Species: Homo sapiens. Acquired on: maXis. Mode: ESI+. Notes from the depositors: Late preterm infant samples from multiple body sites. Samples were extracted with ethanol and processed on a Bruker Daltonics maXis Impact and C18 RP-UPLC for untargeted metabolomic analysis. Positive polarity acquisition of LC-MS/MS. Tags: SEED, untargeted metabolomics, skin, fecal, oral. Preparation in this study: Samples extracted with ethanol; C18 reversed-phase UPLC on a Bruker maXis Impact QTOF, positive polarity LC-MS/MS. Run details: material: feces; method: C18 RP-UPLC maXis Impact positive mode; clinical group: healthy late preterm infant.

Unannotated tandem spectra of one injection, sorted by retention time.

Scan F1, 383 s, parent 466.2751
95.0807,4;105.0287,4;109.0982,4
125.0916,5;135.1123,6;149.1290,4
265.0868,6;294.2672,13;295.2711,4
325.2609,100;326.2643,19;463.2473,7
463.2803,6;466.2757,5

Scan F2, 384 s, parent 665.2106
337.0911,78;338.0960,17;351.1059,100
352.1108,21;663.4051,10

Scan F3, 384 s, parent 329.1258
105.0300,22;119.0446,22;149.0532,100
163.0696,27;164.0730,3

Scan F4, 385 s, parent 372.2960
85.0254,100;86.0292,4;144.0959,13
151.1064,3;211.1975,7;313.2244,14
372.2966,56

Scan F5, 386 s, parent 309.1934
81.0309,4;81.0664,4;107.0807,3
119.0798,3;123.0386,12;125.0900,4
149.0524,3;151.1069,5;165.0850,25
179.0998,11;193.1144,100;194.1169,11
263.1901,4

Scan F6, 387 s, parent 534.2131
105.0292,8;149.0535,100;150.0565,11
193.0777,9;351.1300,3

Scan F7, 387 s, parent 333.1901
105.0294,29;149.0532,100;150.0568,12
331.1765,9;333.1867,4

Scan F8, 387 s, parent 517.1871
105.0292,11;113.0549,3;149.0535,100
150.0573,10;193.0780,6

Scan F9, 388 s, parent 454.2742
155.0037,5;282.2674,14;283.2698,4
313.2606,100;314.2643,22

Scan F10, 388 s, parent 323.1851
109.0003,12;136.9938,100;155.0038,17
211.0642,3

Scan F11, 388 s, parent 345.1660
77.0371,4;95.0448,5;95.0809,5
105.0289,100;106.0310,8;109.0991,3
121.0947,4;149.0511,3;163.0686,78
164.0725,12;197.0057,3;233.0464,10
289.1060,38;345.1660,63

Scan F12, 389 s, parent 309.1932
93.0659,4;95.0814,4;105.0278,5
107.0831,3;109.0226,4;151.1049,4
165.0839,100;166.0881,9;179.0997,13
193.1129,15;245.1817,5;263.1877,7
291.1819,3

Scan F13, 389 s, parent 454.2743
155.0042,5;239.2260,3;282.2674,17
283.2705,5;313.2607,100;314.2646,22

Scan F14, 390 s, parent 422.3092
81.0661,10;85.0257,70;86.0288,6
93.0649,6;95.0816,17;105.0658,5
107.0816,6;109.0964,16;124.0356,5
144.0946,31;152.9885,6;180.9816,11
184.0655,4;422.3099,100

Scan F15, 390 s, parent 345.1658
105.0292,100;106.0316,8;163.0681,87
164.0732,10;167.0120,3;233.0446,4
289.1083,9;345.1631,30

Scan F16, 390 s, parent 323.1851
109.0016,12;136.9941,100;138.9739,3
155.0040,15;156.9831,9;211.0658,6
215.0119,3

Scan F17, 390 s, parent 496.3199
86.0931,4;104.1028,24;124.9940,6
184.0653,100;185.0685,7;313.2597,5
478.3106,5;496.3197,22

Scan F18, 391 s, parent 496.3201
86.0931,6;104.1028,25;124.9945,7
184.0656,100;185.0688,7;313.2610,6
478.3109,4;496.3199,18

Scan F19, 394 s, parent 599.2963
97.0972,4;109.0976,5;155.0042,10
163.0685,5;173.0131,5;227.1194,6
261.1003,38;265.2425,5;339.2760,100
340.2784,27;341.2827,4;365.1218,42
596.3345,5;597.3374,7

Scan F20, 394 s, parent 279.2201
67.0527,34;79.0521,20;81.0676,89
91.0512,10;93.0661,23;95.0817,100
107.0818,21;109.0976,30;121.0949,11
123.1128,10;131.0791,16;135.1092,13
149.1270,11;215.0150,15

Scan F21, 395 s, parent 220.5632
56.9650,4;77.0374,5;95.0456,15
105.0295,81;106.0329,5;150.9771,14
160.9840,15;168.9874,4;178.9942,27
197.0033,67;199.0583,4;214.9771,5
215.0135,100;216.0147,7

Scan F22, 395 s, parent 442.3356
85.0254,61;95.0814,11;105.0280,21
121.0923,7;131.0792,6;144.0963,12
145.0438,13;147.1095,9;149.0530,6
161.1261,9;163.0690,32;227.1207,6
253.0101,6;442.3351,100

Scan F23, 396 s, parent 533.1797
105.0291,100;106.0330,8;163.0683,70
164.0713,9;197.0037,10;215.0134,14
362.1125,76;363.1150,9;399.0945,11
503.1174,92;504.1204,31;505.1212,6
521.1254,11;522.1305,4

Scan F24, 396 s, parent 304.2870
91.0506,94;92.0541,5;212.2285,100
213.2310,14;304.2867,76

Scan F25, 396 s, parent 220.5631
77.0357,15;95.0462,19;105.0300,84
106.0326,7;150.9771,18;160.9857,12
168.9878,10;178.9940,36;183.9968,5
187.0001,5;197.0045,77;215.0136,100
216.0187,6

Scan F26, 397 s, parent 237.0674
77.0358,6;95.0447,7;105.0296,100
106.0341,7;109.0229,5;130.9938,5
149.0067,10;160.9818,13;163.0702,6
178.9938,22;197.0031,44;198.0080,4
215.0132,62;216.0163,4

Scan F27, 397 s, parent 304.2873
91.0507,100;92.0535,6;212.2285,89
213.2308,13;304.2871,73

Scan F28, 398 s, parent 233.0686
77.0362,8;95.0453,8;105.0290,69
106.0322,4;160.9844,14;178.9942,40
179.9983,4;197.0039,73;198.0092,7
200.9954,5;215.0133,100;216.0188,10

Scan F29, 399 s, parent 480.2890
104.1036,10;105.0283,12;149.0521,20
155.0034,12;163.0687,11;184.0649,9
215.0152,8;308.2810,33;309.2858,11
339.2760,100;340.2776,26;477.2652,10
478.2964,16;480.2894,8

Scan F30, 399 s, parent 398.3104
85.0253,100;86.0297,5;95.0822,3
121.0962,7;135.1119,5;144.0957,18
149.1269,3;219.2054,4;237.2114,7
339.2394,14;398.3106,94
